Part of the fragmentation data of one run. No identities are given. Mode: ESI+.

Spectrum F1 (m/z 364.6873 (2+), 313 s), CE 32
70.0652[1000]
302.7904[329]
229.1567[303]
84.0810[289]
87.0559[275]
129.1024[253]
295.9801[216]
123.0441[196]
86.0957[186]
141.5770[173]

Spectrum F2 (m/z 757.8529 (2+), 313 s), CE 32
757.8513[1000]
110.0716[533]
129.1024[471]
748.3636[329]
747.8685[282]
752.8778[171]
748.8500[154]
261.1561[153]
216.0985[131]
157.0978[130]

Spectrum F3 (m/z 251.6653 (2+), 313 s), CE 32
86.0965[1000]
129.1024[642]
240.1342[300]
84.0808[129]
371.2285[125]
389.2397[115]
69.0701[104]
222.1238[65]
260.1976[57]
258.1446[56]

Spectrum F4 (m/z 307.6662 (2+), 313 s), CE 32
70.0648[1000]
386.1797[638]
120.0807[527]
273.1109[519]
110.0709[431]
93.0697[389]
88.0401[348]
125.0948[336]
111.0800[335]
272.1374[326]

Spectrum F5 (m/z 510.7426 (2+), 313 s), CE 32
510.7432[1000]
110.0715[275]
84.0808[168]
129.1024[163]
462.2155[162]
86.0966[137]
439.2161[125]
501.7468[122]
84.0441[101]
396.6732[87]

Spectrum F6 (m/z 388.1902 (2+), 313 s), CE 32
110.0713[1000]
72.0806[585]
129.1029[446]
156.0754[395]
186.1233[367]
70.0652[353]
476.2267[328]
417.6907[277]
426.7046[271]
86.0969[267]

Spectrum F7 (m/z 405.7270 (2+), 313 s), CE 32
201.1235[1000]
110.0714[544]
405.7273[423]
86.0965[377]
582.3358[168]
284.1721[150]
88.0394[134]
229.1183[128]
156.0766[108]
129.1025[102]

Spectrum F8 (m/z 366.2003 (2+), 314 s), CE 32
129.1024[1000]
131.0816[665]
86.0965[628]
366.2003[554]
84.0808[488]
242.1137[422]
132.1024[253]
260.1968[252]
214.1191[216]
357.6899[213]

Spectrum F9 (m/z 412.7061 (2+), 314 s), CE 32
412.7062[1000]
70.0652[462]
120.0809[380]
231.1130[327]
84.0808[310]
283.6563[305]
129.1024[271]
110.0713[223]
235.1203[219]
332.1931[208]

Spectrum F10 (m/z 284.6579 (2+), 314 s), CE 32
86.0965[1000]
156.0769[769]
110.0713[385]
455.2251[249]
269.1606[79]
456.2217[50]
159.0780[41]
284.6590[40]
340.2021[39]
153.0358[33]

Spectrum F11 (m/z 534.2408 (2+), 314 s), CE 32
534.2401[1000]
483.7164[135]
484.2176[57]
525.7282[53]
110.0710[52]
381.1041[34]
525.2320[30]
86.0964[29]
526.2418[28]
84.0444[27]

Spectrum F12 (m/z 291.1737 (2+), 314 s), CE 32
259.1156[1000]
86.0965[691]
110.0713[383]
218.8688[273]
269.1594[230]
468.2598[149]
157.1333[76]
156.0773[76]
249.0966[74]
251.1522[69]

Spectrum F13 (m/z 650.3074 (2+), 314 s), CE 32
650.3082[1000]
201.1234[456]
110.0714[278]
253.0930[94]
590.3416[81]
641.7991[81]
421.7169[80]
641.3031[70]
586.2603[69]
462.2459[65]

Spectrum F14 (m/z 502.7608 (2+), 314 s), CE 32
129.1023[1000]
502.7608[494]
260.1971[476]
84.0808[309]
86.0964[276]
116.0707[236]
240.1348[233]
274.1866[217]
110.0720[116]
175.1197[115]

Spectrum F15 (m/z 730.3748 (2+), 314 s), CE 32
110.0713[1000]
129.1029[676]
185.1657[597]
156.0770[383]
860.4239[347]
860.0817[316]
677.5786[271]
897.1036[271]
101.0710[263]
673.0867[245]

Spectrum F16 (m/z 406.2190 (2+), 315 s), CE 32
201.1235[1000]
110.0714[486]
86.0964[342]
582.3344[182]
284.1731[165]
88.0393[127]
229.1182[125]
202.1271[96]
266.1599[96]
183.1131[92]

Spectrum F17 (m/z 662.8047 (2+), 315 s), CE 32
129.1023[1000]
110.0714[948]
195.0852[286]
173.1285[220]
658.9392[220]
147.0765[211]
130.0498[207]
658.7384[194]
240.1344[188]
101.0709[168]

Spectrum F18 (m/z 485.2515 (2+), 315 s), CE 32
110.0714[1000]
70.0653[677]
86.0966[675]
84.0806[431]
84.0443[390]
129.1028[376]
101.0703[320]
72.0807[260]
136.0755[199]
293.1613[195]

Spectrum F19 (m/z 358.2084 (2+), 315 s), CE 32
186.1239[1000]
72.0809[631]
502.2969[599]
274.1875[359]
175.1185[294]
403.2293[242]
169.0969[241]
214.1172[234]
141.1023[225]
110.0714[204]

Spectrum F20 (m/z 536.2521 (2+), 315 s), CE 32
536.2526[1000]
110.0714[800]
86.0965[374]
84.0444[282]
421.7153[235]
129.1022[227]
84.0808[203]
527.7405[183]
185.1651[180]
705.3667[129]

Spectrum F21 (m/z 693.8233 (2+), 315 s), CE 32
693.8256[1000]
110.0714[321]
201.1236[265]
129.1023[199]
684.8248[84]
677.3718[82]
465.2341[77]
685.3186[67]
871.4114[64]
641.3013[64]

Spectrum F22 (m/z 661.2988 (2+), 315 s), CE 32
661.3001[1000]
597.2527[228]
110.0714[179]
129.1024[147]
597.7516[89]
480.1696[87]
652.2958[68]
201.1233[66]
586.6072[66]
652.7823[59]

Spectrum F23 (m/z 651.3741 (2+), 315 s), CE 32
201.1234[1000]
110.0714[579]
642.2997[333]
641.7996[295]
586.7626[240]
202.1259[235]
129.1025[235]
253.0930[186]
536.7519[185]
422.2176[185]

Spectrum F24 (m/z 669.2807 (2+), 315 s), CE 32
110.0714[1000]
129.1022[928]
647.2709[518]
185.1646[292]
660.2888[269]
647.7703[239]
660.7892[236]
418.6769[234]
101.0707[206]
136.0758[172]

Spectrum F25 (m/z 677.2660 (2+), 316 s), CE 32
677.2730[1000]
655.2531[527]
129.1023[388]
110.0714[382]
654.7504[347]
646.2439[314]
668.2673[311]
130.0659[203]
655.7578[176]
645.7448[175]

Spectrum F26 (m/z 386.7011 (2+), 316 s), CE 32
364.7061[1000]
308.1638[394]
365.2069[273]
287.1787[131]
128.0709[83]
222.6556[80]
308.6655[79]
230.6355[77]
86.0965[73]
70.0653[72]

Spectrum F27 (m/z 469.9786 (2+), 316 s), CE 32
110.0714[1000]
136.0753[508]
86.0968[447]
129.1030[363]
295.0929[337]
173.1300[265]
84.0811[240]
269.1133[223]
201.1243[222]
70.0656[209]

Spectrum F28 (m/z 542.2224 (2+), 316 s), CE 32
110.0716[1000]
84.0445[627]
201.1238[571]
129.1027[431]
86.0964[427]
84.0807[344]
130.0493[313]
147.0771[236]
101.0711[165]
102.0542[122]

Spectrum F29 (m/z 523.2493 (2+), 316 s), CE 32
110.0715[1000]
129.1024[924]
120.0810[659]
84.0809[613]
84.0445[492]
526.2581[353]
86.0965[349]
101.0710[292]
235.1188[245]
240.1344[239]

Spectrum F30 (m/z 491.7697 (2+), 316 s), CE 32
116.0707[1000]
491.7698[455]
129.1024[437]
84.0809[214]
70.0653[201]
867.4666[182]
86.0964[139]
420.2424[138]
434.2375[120]
240.1346[106]

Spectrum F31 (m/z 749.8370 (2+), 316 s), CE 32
136.0759[1000]
749.8403[770]
221.0927[374]
216.0979[251]
129.1024[237]
193.0824[198]
745.8654[195]
741.3402[184]
1091.5088[176]
740.8414[151]

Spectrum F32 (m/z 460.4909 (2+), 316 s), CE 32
86.0965[1000]
84.0444[588]
129.1022[454]
120.0809[427]
72.0809[426]
84.0809[410]
110.0713[398]
70.0653[358]
187.1441[265]
102.0552[225]

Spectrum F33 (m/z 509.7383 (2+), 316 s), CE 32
102.0551[1000]
129.1024[893]
72.0809[878]
84.0445[827]
509.7382[653]
259.0928[573]
355.1614[557]
130.0500[490]
760.3834[350]
240.1340[344]

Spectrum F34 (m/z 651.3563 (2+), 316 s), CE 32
201.1234[1000]
110.0716[839]
129.1025[807]
185.1644[348]
642.3064[340]
641.8093[293]
586.7623[260]
202.1271[229]
147.0759[214]
131.0820[199]

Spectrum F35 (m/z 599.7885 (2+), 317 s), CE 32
110.0714[1000]
599.7914[955]
477.7309[609]
478.2322[232]
187.1082[177]
129.1023[156]
120.0810[139]
387.1941[131]
590.7855[124]
319.1415[112]

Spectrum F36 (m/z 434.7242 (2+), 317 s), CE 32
201.1234[1000]
110.0714[442]
86.0967[379]
536.2537[315]
536.7526[235]
421.7166[217]
88.0395[201]
156.1030[147]
84.0807[130]
129.1033[120]

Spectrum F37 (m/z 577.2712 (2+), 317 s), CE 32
110.0714[1000]
136.0756[606]
130.0499[531]
147.0771[517]
129.1022[492]
84.0444[486]
84.0810[425]
133.0610[338]
86.0960[263]
101.0711[213]

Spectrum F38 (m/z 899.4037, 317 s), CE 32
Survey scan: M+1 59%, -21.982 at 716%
226.0438[1000]
129.1027[818]
84.0807[810]
110.0711[774]
363.1015[448]

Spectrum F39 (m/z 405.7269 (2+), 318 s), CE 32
201.1230[1000]
110.0711[672]
86.0963[351]
405.7292[328]
229.1022[305]
211.0873[232]
284.1752[178]
84.0803[167]
129.1026[137]
156.0777[126]

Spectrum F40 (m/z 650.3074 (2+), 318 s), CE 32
650.3015[1000]
110.0715[675]
105.0660[430]
129.1023[417]
147.0766[398]
130.0499[333]
185.1647[298]
136.0759[280]
101.0710[229]
216.0978[216]

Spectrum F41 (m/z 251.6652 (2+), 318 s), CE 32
206.9813[1000]
236.9908[585]
138.0523[574]
188.9701[547]
218.9794[510]
235.0963[469]
154.0839[434]
86.0967[331]
364.8372[226]
84.0811[223]

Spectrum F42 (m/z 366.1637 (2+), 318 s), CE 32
84.0443[1000]
433.2010[966]
72.0805[934]
154.0495[706]
110.0712[657]
102.0543[478]
201.1239[431]
130.0505[411]
207.1135[378]
138.0547[361]

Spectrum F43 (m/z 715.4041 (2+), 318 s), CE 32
715.4057[1000]
129.1023[453]
706.8927[434]
706.4082[233]
707.3794[136]
147.0766[128]
240.1341[91]
216.0979[86]
130.0500[83]
186.1244[82]

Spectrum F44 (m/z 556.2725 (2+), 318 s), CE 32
556.2728[1000]
187.1079[796]
110.0715[569]
201.1235[391]
156.0770[376]
215.1030[294]
84.0445[222]
449.2242[207]
86.0965[189]
798.3719[156]

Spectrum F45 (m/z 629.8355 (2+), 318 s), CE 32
607.8432[1000]
129.1024[869]
608.3414[579]
110.0722[305]
599.3290[256]
147.0766[250]
130.0500[203]
857.4341[202]
571.9580[190]
572.2861[170]

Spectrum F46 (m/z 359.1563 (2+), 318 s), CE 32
433.2045[1000]
72.0808[935]
84.0443[557]
88.0396[523]
70.0652[509]
112.0881[402]
130.0499[396]
152.0709[389]
110.0706[381]
257.1135[366]

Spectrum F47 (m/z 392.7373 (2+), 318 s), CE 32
147.0767[1000]
149.0244[931]
130.0485[632]
84.0445[518]
110.0725[495]
86.0961[418]
70.0653[397]
652.5049[364]
85.7188[336]
146.8455[332]

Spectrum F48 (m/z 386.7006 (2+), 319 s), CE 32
110.0714[1000]
86.0965[489]
364.7051[405]
321.0563[306]
351.0797[273]
87.9221[259]
168.1813[258]
85.5407[240]

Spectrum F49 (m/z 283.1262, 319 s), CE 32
283.1229[1000]
268.9826[467]
154.0839[242]
152.0325[176]
274.7100[171]
216.1100[165]
268.9220[161]
250.9670[132]
66.9236[125]
113.9580[122]

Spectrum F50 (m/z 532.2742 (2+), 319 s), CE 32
110.0714[1000]
129.1024[648]
84.0809[500]
86.0968[494]
84.0440[322]
120.0799[152]
136.0759[141]
637.3173[124]
101.0708[123]
201.1209[118]

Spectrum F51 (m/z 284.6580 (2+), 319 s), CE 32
86.0965[1000]
156.0769[832]
110.0712[366]
455.2254[193]
340.1962[82]
241.1685[66]
201.1226[64]
269.1609[61]
187.0723[55]
456.2277[48]

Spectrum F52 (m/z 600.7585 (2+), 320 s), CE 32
110.0715[1000]
84.0445[871]
147.0766[667]
130.0502[656]
136.0757[604]
129.1022[597]
86.0966[589]
597.0927[536]
84.0809[481]
596.8916[431]

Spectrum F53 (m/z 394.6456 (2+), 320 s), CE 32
130.0655[1000]
110.0712[831]
120.0654[771]
253.0942[297]
483.1486[296]
102.0549[274]
159.0915[273]
74.0601[272]
70.0288[270]
84.0810[230]

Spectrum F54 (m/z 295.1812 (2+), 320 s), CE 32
129.1024[1000]
74.0601[755]
84.0444[466]
72.0809[420]
240.1337[355]
84.0808[263]
118.0864[249]
56.0498[211]
203.1033[194]
86.0962[189]

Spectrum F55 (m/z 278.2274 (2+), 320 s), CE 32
128.1127[1000]
116.0711[685]
136.0761[618]
112.1123[473]
269.2234[396]
119.5996[384]
84.0809[382]
205.9876[326]
129.1391[287]
98.0968[279]

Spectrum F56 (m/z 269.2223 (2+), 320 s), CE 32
128.1133[1000]
84.0810[947]
119.5993[716]
112.1125[688]
98.0970[495]
269.2215[488]
129.1381[428]
260.2135[424]
58.0653[407]
72.0442[354]

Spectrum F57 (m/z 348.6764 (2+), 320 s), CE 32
348.6772[1000]
120.0810[749]
231.1125[557]
70.0653[448]
219.6274[391]
110.0715[354]
204.1339[321]
235.1180[271]
341.1956[221]
84.0809[202]

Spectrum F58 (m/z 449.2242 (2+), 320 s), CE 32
449.2249[1000]
110.0716[555]
72.0808[512]
156.0773[337]
84.0443[202]
129.1025[143]
84.0802[133]
86.0964[117]
201.1237[114]
335.1714[108]

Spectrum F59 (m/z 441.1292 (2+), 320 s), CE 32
110.0712[1000]
84.0805[461]
136.0772[369]
86.0968[336]
70.0651[316]
129.1043[309]
84.0441[300]
182.0823[290]
201.1235[289]
88.0389[272]

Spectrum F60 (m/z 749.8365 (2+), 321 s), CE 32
136.0758[1000]
745.8589[418]
221.0925[284]
129.1021[276]
746.1123[274]
216.0977[253]
745.6044[239]
110.0714[222]
741.3331[196]
1091.5034[179]

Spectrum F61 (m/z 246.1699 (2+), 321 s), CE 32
246.1708[1000]
85.0285[939]
183.9127[512]
187.0964[331]
217.9549[280]
199.9426[185]
213.9599[163]
201.9217[138]
231.9705[120]
203.9388[98]

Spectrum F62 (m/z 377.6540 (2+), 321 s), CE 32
70.0652[1000]
363.6569[967]
270.6151[470]
110.0713[433]
364.1580[344]
235.1186[314]
86.0964[287]
187.0899[275]
155.1176[214]
286.0958[210]

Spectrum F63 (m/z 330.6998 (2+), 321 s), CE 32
129.1023[1000]
74.0600[850]
72.0808[779]
90.0550[708]
272.1784[645]
84.0444[484]
84.0808[422]
203.1026[384]
86.0964[278]
240.1338[254]

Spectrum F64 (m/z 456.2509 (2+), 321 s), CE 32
201.1234[1000]
456.2509[585]
110.0714[541]
86.0965[344]
266.1610[151]
129.1023[146]
229.1185[142]
248.1578[123]
88.0394[115]
683.3862[112]

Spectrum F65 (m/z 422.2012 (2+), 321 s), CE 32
182.0813[1000]
70.0652[486]
136.0758[443]
165.0546[366]
84.0444[211]
229.1551[153]
87.0553[124]
241.0834[100]
88.0392[98]
195.0760[92]

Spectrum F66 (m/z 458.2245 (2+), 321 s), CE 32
110.0720[1000]
201.1237[857]
129.1026[738]
86.0963[574]
72.0809[496]
202.1265[479]
84.0806[320]
84.0444[271]
203.1283[252]
240.1345[202]

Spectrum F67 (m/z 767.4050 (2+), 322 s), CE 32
110.0712[1000]
129.1027[596]
761.0394[431]
138.0546[292]
760.7211[268]
761.3677[262]
195.0866[247]
225.1012[176]
758.3649[164]
762.3609[164]

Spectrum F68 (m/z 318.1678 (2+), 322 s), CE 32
318.1682[1000]
295.1651[553]
110.0716[261]
295.6676[202]
286.1602[195]
309.1622[166]
203.6283[143]
85.0284[110]
286.6577[102]
130.0500[94]

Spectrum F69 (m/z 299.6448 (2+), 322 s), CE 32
281.0505[1000]
110.0716[464]
283.0399[399]
282.0543[304]
302.0598[239]
285.0233[206]
116.0706[188]
74.0598[161]
251.1494[160]
118.0497[115]

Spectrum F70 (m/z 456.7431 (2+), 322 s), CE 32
201.1235[1000]
110.0715[529]
86.0965[333]
129.1024[143]
266.1609[141]
229.1183[139]
248.1581[132]
88.0393[111]
385.2188[100]
683.3840[99]

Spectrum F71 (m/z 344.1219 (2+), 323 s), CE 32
70.0289[1000]
110.0714[936]
159.0921[831]
253.0930[825]
130.0655[781]
188.0706[681]
344.1194[398]
321.1184[398]
74.0237[379]
368.1212[291]

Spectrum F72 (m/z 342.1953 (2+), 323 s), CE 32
110.0715[1000]
86.0964[457]
158.0929[427]
342.1922[424]
129.1023[418]
88.0394[403]
70.0289[302]
87.0552[276]
251.1504[273]
159.0752[267]

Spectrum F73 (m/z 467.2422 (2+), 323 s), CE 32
467.2381[1000]
86.0964[378]
129.1022[365]
136.0757[350]
110.0714[315]
201.1234[312]
407.7135[305]
84.0807[251]
251.1010[188]
229.1188[165]

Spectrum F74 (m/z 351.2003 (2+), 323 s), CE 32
274.1873[1000]
186.1238[916]
72.0808[592]
488.2831[354]
175.1183[327]
127.0868[197]
389.2131[188]
169.0972[182]
214.1189[175]
334.1749[173]

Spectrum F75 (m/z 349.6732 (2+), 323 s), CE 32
327.6584[1000]
327.1281[591]
349.6722[497]
110.0713[437]
86.0965[431]
270.5910[388]
292.1393[303]
328.1619[299]
248.0789[291]
84.0806[187]

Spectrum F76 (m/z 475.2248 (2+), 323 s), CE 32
475.2212[1000]
129.1024[921]
110.0715[729]
415.6947[562]
84.0811[562]
72.0808[497]
404.8822[487]
86.0964[416]
358.1819[414]
147.0765[402]

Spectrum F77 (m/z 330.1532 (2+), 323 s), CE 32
129.1024[1000]
272.1791[726]
74.0601[697]
72.0809[667]
90.0551[561]
84.0446[388]
203.1030[356]
84.0811[329]
86.0963[283]
472.2737[237]

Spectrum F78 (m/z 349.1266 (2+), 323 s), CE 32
327.6618[1000]
270.5894[605]
327.1195[595]
86.0964[416]
110.0709[412]
248.0788[339]
261.0627[222]
129.1024[192]
168.5521[186]
292.1419[184]

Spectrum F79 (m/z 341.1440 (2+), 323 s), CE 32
86.0969[1000]
110.0716[569]
84.0811[509]
129.1022[486]
84.0449[480]
101.0718[403]
225.2931[289]
185.1667[289]
132.9908[280]
164.2438[278]

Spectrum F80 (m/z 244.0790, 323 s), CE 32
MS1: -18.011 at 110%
244.0768[1000]
226.0679[108]
229.9337[99]
218.8683[94]
229.9989[89]
198.1129[85]
181.9158[83]
85.0281[70]
92.9445[65]

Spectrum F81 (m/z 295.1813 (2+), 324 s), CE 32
161.1075[1000]
279.9967[301]
236.8788[123]
243.0107[95]
250.8899[94]
139.8748[78]
280.8415[74]
505.6439[72]
169.2195[70]
56.1200[67]

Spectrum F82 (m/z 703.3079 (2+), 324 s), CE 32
110.0716[1000]
129.1024[690]
694.3516[373]
694.8459[327]
185.0902[322]
696.6886[275]
102.0558[273]
184.1085[272]
697.0088[253]
226.1175[238]

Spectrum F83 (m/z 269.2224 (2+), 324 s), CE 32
84.0808[1000]
260.7119[910]
110.0713[684]
237.0822[559]
260.2118[532]
103.5858[452]
149.2221[452]
86.0960[402]
58.5969[387]

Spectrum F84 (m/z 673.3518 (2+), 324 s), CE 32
651.3563[1000]
651.8581[590]
129.1024[401]
673.3541[213]
131.0816[152]
242.1123[128]
186.1244[112]
234.1081[104]
130.0500[100]
147.0760[97]

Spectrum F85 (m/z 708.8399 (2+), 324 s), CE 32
686.8459[1000]
687.3420[715]
110.0717[394]
129.1023[279]
702.6852[277]
702.3510[255]
702.0236[167]
102.0553[157]
703.0182[156]
156.0774[143]

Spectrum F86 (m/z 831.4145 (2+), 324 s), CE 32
831.4048[1000]
822.9013[83]
823.4030[69]
186.1243[68]
617.8140[53]
450.1964[50]
618.3073[33]
214.1181[30]
721.3593[26]
822.3946[25]

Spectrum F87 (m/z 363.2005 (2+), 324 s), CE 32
156.0771[1000]
110.0716[625]
105.0657[543]
60.0448[419]
216.0982[370]
303.1408[280]
269.1636[261]
84.0444[226]
331.1745[187]
181.0621[167]

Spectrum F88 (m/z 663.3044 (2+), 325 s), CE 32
663.3093[1000]
110.0714[477]
185.1652[98]
129.1019[95]
319.1390[92]
572.7639[87]
207.1240[75]
654.3180[75]
101.0707[68]
235.1198[63]

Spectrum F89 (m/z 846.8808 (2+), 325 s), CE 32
831.7262[1000]
840.3953[781]
833.0631[774]
797.7120[727]
185.1650[705]
369.1419[699]
832.0621[682]
840.7335[674]
832.7273[666]
798.0475[645]

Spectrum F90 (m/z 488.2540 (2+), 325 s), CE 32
110.0714[1000]
86.0965[896]
74.0600[584]
70.0653[441]
84.0443[426]
161.0921[378]
468.7493[374]
129.1020[356]
84.0810[347]
130.0495[320]

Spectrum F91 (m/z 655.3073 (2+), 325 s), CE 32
655.3077[1000]
110.0714[380]
564.7712[126]
319.1398[107]
207.1242[107]
235.1189[85]
493.2195[66]
573.7751[65]
526.2573[65]
465.2240[63]

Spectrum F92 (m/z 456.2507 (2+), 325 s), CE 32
201.1234[1000]
110.0713[675]
86.0964[506]
456.2470[417]
84.0807[220]
72.0805[203]
129.1024[153]
70.0647[140]
229.1133[133]
266.1625[131]

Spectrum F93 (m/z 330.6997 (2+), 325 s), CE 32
106.0497[1000]
86.0963[732]
197.1269[490]
272.1761[458]
129.1025[426]
84.0443[424]
116.0715[407]
60.0447[371]
90.0556[333]
70.0643[332]

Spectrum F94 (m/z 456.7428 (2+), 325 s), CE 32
201.1233[1000]
110.0714[690]
86.0965[517]
72.0807[339]
456.7472[282]
84.0806[192]
129.1025[176]
229.1178[169]
88.0393[127]
248.1589[126]

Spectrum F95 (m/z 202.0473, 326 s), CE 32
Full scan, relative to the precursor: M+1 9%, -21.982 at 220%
202.0475[1000]
92.5824[25]

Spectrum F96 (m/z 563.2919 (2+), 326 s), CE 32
563.2846[1000]
110.0714[571]
84.0445[553]
559.0289[383]
86.0964[368]
129.1022[362]
147.0764[355]
130.0500[345]
102.0550[329]
559.2790[298]

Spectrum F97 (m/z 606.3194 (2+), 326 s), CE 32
110.0713[1000]
606.3213[973]
84.0444[955]
602.5112[650]
602.3055[643]
129.1021[640]
84.0807[566]
86.0964[502]
147.0765[486]
602.1031[449]

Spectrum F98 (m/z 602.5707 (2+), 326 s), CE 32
110.0716[1000]
408.2333[914]
213.1236[724]
86.0961[720]
84.0447[650]
129.1026[641]
84.0803[527]
407.2299[504]
310.1744[371]
126.0544[369]

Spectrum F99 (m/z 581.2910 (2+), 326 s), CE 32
110.0714[1000]
84.0443[821]
129.1022[510]
86.0968[458]
147.0763[368]
84.0807[366]
130.0506[302]
577.2754[299]
577.0263[274]
102.0548[234]

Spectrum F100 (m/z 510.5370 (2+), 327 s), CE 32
84.0444[1000]
110.0714[911]
72.0809[835]
86.0965[828]
493.5870[770]
636.3469[655]
129.1023[549]
87.0555[513]
88.0394[453]
84.0809[440]

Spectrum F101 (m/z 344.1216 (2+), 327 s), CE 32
70.0288[1000]
110.0711[924]
216.0822[900]
188.0738[863]
57.3820[857]
52.1252[810]
56.6029[810]

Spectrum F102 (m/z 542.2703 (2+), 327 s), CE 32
110.0714[1000]
86.0964[988]
84.0447[688]
129.1020[474]
542.2675[408]
185.1650[378]
130.0500[332]
84.0810[327]
101.0708[292]
147.0763[258]

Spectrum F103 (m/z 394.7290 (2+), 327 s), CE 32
72.0808[1000]
129.1021[708]
385.7232[674]
327.2024[392]
86.0965[328]
90.0551[304]
84.0810[262]
84.0445[225]
386.2240[215]
583.3065[204]

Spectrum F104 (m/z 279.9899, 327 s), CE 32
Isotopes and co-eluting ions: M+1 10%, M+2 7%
105.0335[1000]
85.0282[52]
279.9899[46]
162.0543[34]

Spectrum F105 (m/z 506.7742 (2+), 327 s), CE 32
201.1232[1000]
506.7748[761]
110.0713[598]
86.0964[355]
129.1022[216]
266.1611[185]
229.1181[170]
88.0392[107]
87.0553[103]
447.2452[100]

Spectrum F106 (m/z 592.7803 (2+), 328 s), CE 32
110.0714[1000]
592.7883[942]
187.1075[477]
86.0965[370]
129.1024[291]
84.0807[236]
84.0442[231]
215.1029[180]
130.0502[152]
147.0770[145]

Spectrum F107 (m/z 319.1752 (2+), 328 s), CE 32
296.1732[1000]
246.1546[544]
110.0716[444]
296.6748[339]
84.0446[304]
310.1695[290]
287.1682[287]
130.0490[255]
232.1580[211]
269.1578[206]

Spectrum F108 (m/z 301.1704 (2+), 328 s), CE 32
70.0652[1000]
195.1125[292]
389.2206[230]
283.0483[191]
181.1150[177]
132.5885[161]
292.1671[136]
116.0701[126]
126.0545[104]
303.0585[73]

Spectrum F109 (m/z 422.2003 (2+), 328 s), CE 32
70.0652[1000]
229.1543[308]
615.2397[236]
88.0393[175]
598.2164[122]
110.0712[112]
400.2239[108]
86.0964[83]
84.0446[75]
87.0552[63]

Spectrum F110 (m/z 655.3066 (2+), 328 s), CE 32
110.0714[1000]
201.1237[547]
129.1024[348]
185.1647[287]
649.0186[129]
762.3745[124]
101.0715[115]
229.1187[109]
649.3411[99]
213.1599[98]

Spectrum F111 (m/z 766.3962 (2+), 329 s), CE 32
766.3894[1000]
110.0716[590]
129.1024[175]
757.3862[173]
751.0558[158]
138.0552[108]
591.2919[95]
751.3765[91]
227.6567[85]
431.2707[83]

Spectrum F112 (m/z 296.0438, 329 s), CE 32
236.0230[1000]
192.0332[653]
254.0338[636]
86.0967[338]
177.8626[265]

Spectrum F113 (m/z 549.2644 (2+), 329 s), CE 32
549.2650[1000]
187.1079[818]
110.0714[320]
156.0771[315]
215.1026[300]
669.3309[166]
784.3619[158]
442.2153[150]
883.4304[120]
142.0861[108]

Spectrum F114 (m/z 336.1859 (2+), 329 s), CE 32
336.1867[1000]
313.1831[616]
123.0442[236]
165.0547[209]
290.1806[204]
313.6841[202]
312.6770[182]
110.0715[168]
147.0443[167]
281.1755[147]

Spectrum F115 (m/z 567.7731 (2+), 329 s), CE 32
545.7775[1000]
546.2802[405]
110.0715[237]
530.7724[215]
489.2391[137]
531.2760[111]
84.0444[106]
474.2301[93]
173.0923[92]
563.5313[86]

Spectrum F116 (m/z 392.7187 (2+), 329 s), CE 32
110.0713[1000]
392.7180[848]
158.0925[623]
86.0963[424]
129.1023[407]
186.0876[377]
88.0393[351]
120.0655[316]
266.1602[308]
87.0552[293]

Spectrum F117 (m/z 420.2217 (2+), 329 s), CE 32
156.0770[1000]
110.0714[952]
84.0444[732]
86.0965[565]
101.0710[397]
251.1507[330]
223.1550[282]
132.1021[266]
60.0447[231]
269.1602[209]

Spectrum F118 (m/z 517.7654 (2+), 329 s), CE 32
517.7672[1000]
86.0965[428]
110.0714[414]
129.1024[359]
201.1228[331]
72.0808[289]
84.0810[270]
84.0444[201]
407.7106[127]
458.2334[124]

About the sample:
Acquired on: Thermo Q Exactive HF-X Orbitrap
Run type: pooled QC
Sample: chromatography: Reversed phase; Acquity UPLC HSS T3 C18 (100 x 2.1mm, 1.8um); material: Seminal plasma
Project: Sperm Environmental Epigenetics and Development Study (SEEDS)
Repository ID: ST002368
